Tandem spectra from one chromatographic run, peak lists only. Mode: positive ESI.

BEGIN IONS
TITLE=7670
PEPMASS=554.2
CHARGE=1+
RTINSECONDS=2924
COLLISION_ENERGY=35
371.0 999
519.0 120
535.2 59
536.2 181
END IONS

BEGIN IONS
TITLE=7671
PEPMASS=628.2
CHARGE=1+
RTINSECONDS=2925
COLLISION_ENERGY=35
207.1 193
223.1 347
267.1 109
281.2 41
297.1 46
355.2 451
371.0 999
388.5 41
429.1 110
444.9 452
592.0 125
592.8 415
609.1 116
610.1 293
END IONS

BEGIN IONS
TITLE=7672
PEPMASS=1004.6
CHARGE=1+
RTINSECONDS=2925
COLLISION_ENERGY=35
355.6 308
359.3 675
457.2 568
563.7 675
633.2 404
663.6 962
797.4 399
824.4 999
874.4 319
883.3 323
942.2 341
946.8 319
960.5 343
996.4 966
END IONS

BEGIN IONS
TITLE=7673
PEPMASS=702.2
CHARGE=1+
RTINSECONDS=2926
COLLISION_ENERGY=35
207.2 75
223.1 113
267.2 165
281.1 148
341.1 181
355.1 267
371.0 543
429.0 975
444.9 999
518.7 83
665.9 352
666.7 583
683.6 210
684.7 119
END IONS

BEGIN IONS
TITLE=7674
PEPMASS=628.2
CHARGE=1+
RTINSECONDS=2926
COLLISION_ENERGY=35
207.1 153
223.1 269
224.1 182
267.2 124
355.1 231
356.2 440
371.0 515
372.0 999
445.0 126
446.0 363
565.1 169
593.5 601
610.3 253
611.3 407
END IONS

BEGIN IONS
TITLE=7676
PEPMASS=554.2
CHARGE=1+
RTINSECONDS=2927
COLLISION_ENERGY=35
370.9 999
518.9 133
535.0 61
536.2 208
END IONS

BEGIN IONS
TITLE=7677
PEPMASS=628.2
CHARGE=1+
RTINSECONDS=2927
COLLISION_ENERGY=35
191.1 61
207.1 124
223.1 277
267.2 81
355.0 426
371.1 999
388.8 56
429.1 53
444.5 61
445.1 359
591.7 49
592.6 327
609.2 100
610.1 305
END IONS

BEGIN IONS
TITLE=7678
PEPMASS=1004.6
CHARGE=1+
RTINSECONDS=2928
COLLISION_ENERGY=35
359.1 201
361.5 360
395.3 136
663.5 999
683.2 114
807.4 92
817.9 119
822.0 162
869.8 127
876.8 110
934.9 132
969.2 97
974.9 121
986.9 129
END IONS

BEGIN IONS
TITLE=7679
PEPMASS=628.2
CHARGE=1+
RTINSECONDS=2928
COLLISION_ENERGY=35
207.2 302
208.3 121
223.0 296
224.2 239
355.0 294
356.1 501
371.1 506
372.0 999
444.9 158
446.1 373
592.5 139
593.5 659
610.5 306
611.2 512
END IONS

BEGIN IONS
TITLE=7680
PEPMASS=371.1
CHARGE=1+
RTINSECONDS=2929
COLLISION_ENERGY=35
355.1 999
END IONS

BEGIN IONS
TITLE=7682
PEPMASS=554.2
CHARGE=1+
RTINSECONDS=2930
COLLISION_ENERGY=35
371.0 999
518.8 133
534.6 40
535.4 73
536.5 222
END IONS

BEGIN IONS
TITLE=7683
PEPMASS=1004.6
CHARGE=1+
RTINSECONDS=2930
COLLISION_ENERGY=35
359.1 228
470.2 154
511.2 122
645.5 122
663.4 999
666.5 160
683.3 165
694.7 125
728.6 162
741.4 116
759.7 150
807.0 284
842.3 155
986.7 266
END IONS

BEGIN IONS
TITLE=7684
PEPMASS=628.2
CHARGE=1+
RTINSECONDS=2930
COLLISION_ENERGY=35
191.1 45
207.1 154
223.1 395
225.1 38
240.1 32
267.0 95
297.1 34
355.2 478
370.9 999
429.1 63
445.0 425
592.5 330
609.2 127
610.1 200
END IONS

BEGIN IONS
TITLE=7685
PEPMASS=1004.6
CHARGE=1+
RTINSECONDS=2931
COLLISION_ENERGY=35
327.2 835
450.7 764
455.3 678
577.2 504
616.6 766
663.7 670
664.6 999
879.5 974
905.6 628
910.7 682
943.8 736
951.5 709
958.5 658
987.6 716
END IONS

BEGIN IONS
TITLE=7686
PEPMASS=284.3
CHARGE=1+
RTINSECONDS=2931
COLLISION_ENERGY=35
88.0 747
97.1 123
102.2 999
116.1 427
130.1 217
135.2 97
144.2 152
158.3 147
172.3 257
186.2 292
200.3 332
214.3 265
228.4 268
242.3 128
END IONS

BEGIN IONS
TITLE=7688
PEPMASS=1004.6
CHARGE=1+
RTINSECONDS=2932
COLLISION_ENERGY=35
359.2 348
360.8 31
361.4 286
363.4 38
521.3 32
553.5 64
571.6 60
645.5 152
663.4 999
789.4 38
807.3 179
825.3 49
END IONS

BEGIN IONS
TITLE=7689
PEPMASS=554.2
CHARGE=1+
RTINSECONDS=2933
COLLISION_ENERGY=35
184.2 354
185.1 38
355.2 83
371.0 639
491.3 99
508.5 34
509.4 34
518.8 293
535.5 999
536.5 782
END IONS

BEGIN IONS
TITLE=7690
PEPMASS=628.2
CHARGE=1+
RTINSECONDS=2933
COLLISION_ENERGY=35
191.2 59
207.1 265
223.0 375
267.1 64
355.1 493
370.5 193
371.1 999
429.1 55
445.0 365
592.0 124
592.6 440
608.8 34
609.7 161
610.4 121
END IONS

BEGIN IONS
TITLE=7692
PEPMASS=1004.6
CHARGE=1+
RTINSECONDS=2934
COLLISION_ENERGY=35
645.8 993
807.5 472
808.4 521
814.6 473
825.3 589
856.1 400
875.4 636
899.0 999
923.9 775
946.5 739
958.9 613
967.1 798
986.6 585
987.7 527
END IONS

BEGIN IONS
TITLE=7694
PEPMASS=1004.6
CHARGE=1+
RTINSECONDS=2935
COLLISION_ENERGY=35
359.4 368
361.3 313
363.4 51
521.2 40
553.4 44
571.6 77
645.4 153
663.4 999
789.4 36
806.8 36
807.5 193
825.3 47
END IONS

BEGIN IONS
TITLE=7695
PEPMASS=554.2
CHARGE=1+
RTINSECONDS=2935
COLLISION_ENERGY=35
184.2 262
185.2 51
355.1 51
371.0 648
491.0 33
509.2 76
518.9 197
535.5 999
536.4 753
537.2 66
END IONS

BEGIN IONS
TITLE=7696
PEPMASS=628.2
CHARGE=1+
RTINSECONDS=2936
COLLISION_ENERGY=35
191.0 96
207.0 164
223.2 332
239.8 35
267.0 109
281.1 57
355.2 473
371.0 999
429.0 53
445.0 430
564.1 30
592.6 473
609.2 161
610.2 200
END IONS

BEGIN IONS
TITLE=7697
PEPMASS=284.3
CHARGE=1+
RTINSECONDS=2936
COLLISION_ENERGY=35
88.0 923
97.1 126
100.2 114
102.1 999
116.1 533
130.2 277
144.1 198
158.3 215
172.2 216
186.3 293
200.3 367
214.3 386
228.3 181
242.4 123
END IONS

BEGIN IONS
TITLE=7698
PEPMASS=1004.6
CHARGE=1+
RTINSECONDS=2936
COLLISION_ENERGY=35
336.6 695
443.2 574
639.4 662
646.5 519
656.7 617
660.8 502
663.6 999
664.6 870
678.6 817
718.5 562
749.3 910
801.7 719
924.2 501
959.2 564
END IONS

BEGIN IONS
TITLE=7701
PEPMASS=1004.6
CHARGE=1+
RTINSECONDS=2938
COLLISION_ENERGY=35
359.2 180
361.2 558
363.6 242
367.6 261
435.3 196
442.5 223
517.5 256
522.6 332
663.5 999
683.6 173
685.6 287
710.7 172
930.6 188
986.5 405
END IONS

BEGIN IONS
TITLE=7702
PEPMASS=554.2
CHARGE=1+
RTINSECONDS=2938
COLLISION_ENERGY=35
184.1 278
371.0 517
508.1 35
509.2 77
518.8 181
535.6 999
536.5 615
END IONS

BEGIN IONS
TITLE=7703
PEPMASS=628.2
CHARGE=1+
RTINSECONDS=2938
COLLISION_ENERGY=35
207.0 144
223.1 304
240.2 49
267.2 98
297.1 59
355.1 456
370.9 999
388.4 53
429.1 83
445.0 430
592.1 134
592.9 317
609.7 276
610.5 110
END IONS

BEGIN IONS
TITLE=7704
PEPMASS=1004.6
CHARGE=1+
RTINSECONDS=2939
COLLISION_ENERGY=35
359.4 437
361.4 600
405.5 431
433.4 372
663.8 796
664.7 428
685.3 354
724.5 999
781.1 499
817.4 376
929.2 427
959.1 807
974.9 562
988.0 741
END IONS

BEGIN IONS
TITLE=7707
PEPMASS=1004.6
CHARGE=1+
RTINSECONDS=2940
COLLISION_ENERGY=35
359.5 721
361.5 792
523.2 531
607.6 722
649.4 390
663.5 999
685.5 940
708.4 650
721.6 354
784.7 330
807.1 473
823.6 376
824.9 646
930.0 318
END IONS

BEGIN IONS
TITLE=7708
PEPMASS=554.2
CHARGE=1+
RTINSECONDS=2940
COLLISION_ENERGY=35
184.2 367
185.1 72
283.6 40
296.5 65
298.5 40
355.2 43
371.1 899
437.4 30
473.4 36
509.4 52
518.7 245
519.3 48
535.5 999
536.5 818
END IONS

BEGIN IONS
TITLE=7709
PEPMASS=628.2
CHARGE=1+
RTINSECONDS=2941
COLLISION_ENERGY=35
191.0 79
207.1 123
223.0 330
240.3 49
267.2 95
297.0 35
355.0 350
370.9 999
429.1 42
445.0 349
591.4 45
592.6 318
609.4 223
610.4 150
END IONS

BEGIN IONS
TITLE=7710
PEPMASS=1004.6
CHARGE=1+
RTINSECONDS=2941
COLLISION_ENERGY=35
357.9 478
359.5 482
360.3 618
576.6 550
590.5 464
645.4 908
664.6 550
685.5 580
826.1 999
891.4 701
904.6 507
913.6 592
961.2 449
968.9 508
END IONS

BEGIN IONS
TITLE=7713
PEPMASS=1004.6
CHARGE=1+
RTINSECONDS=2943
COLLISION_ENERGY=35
363.4 283
427.6 293
452.3 211
499.3 247
509.2 243
579.4 547
645.4 327
663.5 999
758.3 253
771.4 261
785.6 221
807.3 312
958.4 457
985.9 209
END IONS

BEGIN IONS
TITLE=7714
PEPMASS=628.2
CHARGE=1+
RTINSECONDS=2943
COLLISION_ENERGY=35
191.1 47
207.1 154
223.1 312
240.8 42
267.1 48
355.1 419
371.0 999
388.5 43
429.0 61
444.9 398
591.8 76
592.7 365
609.5 205
610.4 204
END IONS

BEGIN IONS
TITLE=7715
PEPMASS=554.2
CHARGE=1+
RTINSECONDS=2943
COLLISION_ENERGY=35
184.1 254
185.2 73
255.2 124
283.4 90
355.1 64
371.0 946
490.7 42
491.6 38
493.3 43
495.2 45
508.3 89
518.9 300
535.4 999
536.4 980
END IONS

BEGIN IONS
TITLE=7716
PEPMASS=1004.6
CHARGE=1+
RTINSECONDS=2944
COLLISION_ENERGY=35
422.4 583
549.6 897
572.6 565
598.1 728
642.4 679
645.7 595
685.1 917
776.9 650
834.9 850
861.7 882
867.0 999
869.7 651
958.9 753
961.9 629
END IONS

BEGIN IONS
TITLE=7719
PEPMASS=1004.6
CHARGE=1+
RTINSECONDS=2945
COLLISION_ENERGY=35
285.5 249
359.1 880
361.2 294
539.5 194
553.3 253
571.6 423
663.5 999
683.4 387
697.7 329
802.5 247
806.7 214
840.5 235
914.6 337
985.8 302
END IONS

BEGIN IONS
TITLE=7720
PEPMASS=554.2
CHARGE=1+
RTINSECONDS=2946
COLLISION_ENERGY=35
184.2 310
185.1 55
223.2 40
255.2 42
355.0 101
370.5 64
371.1 991
490.3 39
491.1 68
509.3 98
518.8 256
535.4 970
536.4 999
537.2 84
END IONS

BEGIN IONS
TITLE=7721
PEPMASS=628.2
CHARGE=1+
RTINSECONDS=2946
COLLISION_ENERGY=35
191.1 50
207.1 193
223.1 318
267.2 73
281.2 55
297.0 54
355.2 425
370.9 999
445.0 415
564.3 46
592.2 121
592.9 315
609.4 157
610.3 194
END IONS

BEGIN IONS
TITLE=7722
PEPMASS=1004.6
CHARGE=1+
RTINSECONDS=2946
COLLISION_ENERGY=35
632.7 871
663.6 999
664.6 960
692.3 383
699.7 595
709.4 490
723.7 474
834.8 451
843.6 431
848.2 348
947.7 420
959.2 808
961.7 603
986.9 498
END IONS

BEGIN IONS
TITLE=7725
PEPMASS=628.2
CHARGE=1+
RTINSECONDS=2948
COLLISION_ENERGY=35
191.0 55
207.1 174
223.1 319
240.7 65
267.1 115
296.9 35
355.2 529
370.9 999
444.9 403
591.9 84
592.7 314
608.9 84
609.5 111
610.4 234
END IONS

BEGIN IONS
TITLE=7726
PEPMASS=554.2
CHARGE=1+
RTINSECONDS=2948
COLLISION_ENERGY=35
184.1 208
227.2 61
255.4 92
283.1 106
311.5 80
355.1 104
371.1 880
461.5 67
508.2 60
509.1 198
518.8 270
534.9 91
535.5 732
536.4 999
END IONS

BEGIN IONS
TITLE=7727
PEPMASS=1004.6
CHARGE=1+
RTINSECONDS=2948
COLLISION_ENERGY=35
359.5 176
363.4 229
415.5 131
421.7 199
589.5 114
659.2 126
663.5 999
683.7 145
707.3 117
772.3 141
805.9 199
807.4 220
961.6 262
986.6 223
END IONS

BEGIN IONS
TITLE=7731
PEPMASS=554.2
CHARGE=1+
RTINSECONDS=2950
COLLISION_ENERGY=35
184.1 278
185.0 40
255.4 129
279.4 46
283.5 51
355.2 66
371.0 999
462.5 57
490.8 108
509.4 117
517.9 51
518.8 233
535.6 810
536.6 564
END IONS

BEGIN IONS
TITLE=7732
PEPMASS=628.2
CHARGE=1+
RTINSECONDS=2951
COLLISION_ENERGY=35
191.1 67
207.1 189
223.1 307
267.1 90
355.2 480
371.1 999
388.6 37
429.1 66
444.4 50
445.0 405
564.1 40
592.7 460
609.4 331
610.4 151
END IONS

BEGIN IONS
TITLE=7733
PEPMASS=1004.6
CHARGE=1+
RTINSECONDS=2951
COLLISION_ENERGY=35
299.3 253
359.1 761
361.5 810
363.4 348
417.4 260
513.2 337
601.5 245
663.5 999
699.5 338
701.7 262
785.6 235
807.6 317
900.7 362
986.8 270
END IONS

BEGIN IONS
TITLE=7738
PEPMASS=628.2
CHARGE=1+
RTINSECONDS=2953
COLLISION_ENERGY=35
191.0 74
207.1 180
223.1 325
240.6 52
267.2 57
281.1 48
355.1 411
371.0 999
388.5 58
429.0 62
445.0 443
592.7 372
609.5 276
610.3 116
END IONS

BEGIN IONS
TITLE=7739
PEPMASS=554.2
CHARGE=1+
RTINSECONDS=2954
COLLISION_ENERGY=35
184.1 175
255.4 54
283.4 105
311.4 73
370.5 45
371.1 999
462.4 63
490.7 48
491.5 136
508.3 73
509.3 78
518.8 403
535.3 480
536.4 610
END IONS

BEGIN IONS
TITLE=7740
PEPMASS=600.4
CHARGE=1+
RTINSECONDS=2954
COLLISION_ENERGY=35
221.2 999
234.2 190
247.3 214
352.3 188
391.3 220
392.4 158
419.3 380
442.3 770
507.4 184
508.3 480
520.2 449
581.6 316
582.5 405
585.4 144
END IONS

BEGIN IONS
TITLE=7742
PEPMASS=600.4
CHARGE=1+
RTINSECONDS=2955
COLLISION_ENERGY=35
221.2 619
325.2 176
391.2 162
419.2 209
440.5 163
442.3 310
454.3 194
507.4 156
508.4 222
509.4 224
520.3 999
581.4 167
582.6 202
583.4 424
END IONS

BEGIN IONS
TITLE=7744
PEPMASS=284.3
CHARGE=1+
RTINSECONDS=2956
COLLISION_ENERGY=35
88.0 915
97.2 85
102.1 999
109.1 95
116.2 570
130.2 302
144.2 180
158.2 178
172.2 245
186.2 377
200.3 376
214.3 278
228.4 263
242.3 215
END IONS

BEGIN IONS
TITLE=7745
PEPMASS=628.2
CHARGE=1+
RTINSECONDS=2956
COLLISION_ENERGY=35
191.0 67
207.1 172
223.2 322
267.0 97
296.9 43
355.1 433
371.0 999
428.9 87
445.0 385
592.1 148
592.9 238
609.0 150
609.9 206
610.7 75
END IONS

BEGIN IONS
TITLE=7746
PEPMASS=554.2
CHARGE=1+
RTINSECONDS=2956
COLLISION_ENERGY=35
184.3 154
227.3 129
255.2 58
283.2 86
311.5 145
355.2 81
370.3 150
371.0 999
490.6 72
508.7 109
518.8 266
526.2 82
535.5 838
536.5 844
END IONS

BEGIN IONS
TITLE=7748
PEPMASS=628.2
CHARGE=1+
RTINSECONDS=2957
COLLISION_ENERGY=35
191.1 53
207.1 192
223.1 362
240.6 45
297.1 30
355.2 291
371.0 999
444.9 397
592.0 69
592.7 304
608.6 32
609.5 82
610.5 60
END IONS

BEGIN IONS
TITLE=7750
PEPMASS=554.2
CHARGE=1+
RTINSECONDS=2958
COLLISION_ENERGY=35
184.1 94
255.3 48
283.4 56
311.4 167
371.0 802
473.3 59
489.8 61
491.3 109
508.6 61
509.2 70
518.9 236
534.7 49
535.4 290
536.4 999
END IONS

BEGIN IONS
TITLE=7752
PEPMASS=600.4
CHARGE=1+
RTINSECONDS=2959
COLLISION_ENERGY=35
221.2 999
222.3 187
247.3 335
325.1 181
352.3 208
391.4 284
419.3 562
442.3 853
507.5 181
508.4 648
520.3 533
581.5 251
582.4 613
585.4 215
END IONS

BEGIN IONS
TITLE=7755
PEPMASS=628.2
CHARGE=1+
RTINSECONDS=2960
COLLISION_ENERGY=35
191.1 87
207.1 173
223.2 366
267.2 95
297.2 80
355.2 458
370.5 148
371.2 999
429.1 109
444.5 77
445.1 303
592.6 460
609.5 262
610.5 145
END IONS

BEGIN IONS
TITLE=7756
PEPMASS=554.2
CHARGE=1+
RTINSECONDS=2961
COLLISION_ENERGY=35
184.0 145
199.3 95
255.4 91
283.3 132
311.3 144
355.1 69
371.0 999
491.4 89
508.4 83
509.3 98
518.8 293
535.5 651
536.5 639
537.2 83
END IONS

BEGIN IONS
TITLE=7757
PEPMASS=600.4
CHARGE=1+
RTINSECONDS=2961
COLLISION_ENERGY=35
221.2 999
247.2 235
299.3 182
391.4 196
415.2 189
419.4 340
427.4 185
442.4 764
507.4 255
508.4 560
520.3 455
581.5 302
582.4 425
585.5 232
END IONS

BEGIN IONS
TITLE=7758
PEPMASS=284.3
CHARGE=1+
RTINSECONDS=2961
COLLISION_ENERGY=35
88.1 821
97.1 123
102.1 999
116.1 455
130.2 268
144.2 142
158.2 229
172.2 283
186.3 312
200.2 344
214.2 384
228.3 192
242.3 232
268.2 210
END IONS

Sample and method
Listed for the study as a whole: Physcomitrium patens, blank sample
Instrument: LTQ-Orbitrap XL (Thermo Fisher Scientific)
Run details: tissue: gametophore; organism: Physcomitrium patens; treatment: 14C treatment
Project: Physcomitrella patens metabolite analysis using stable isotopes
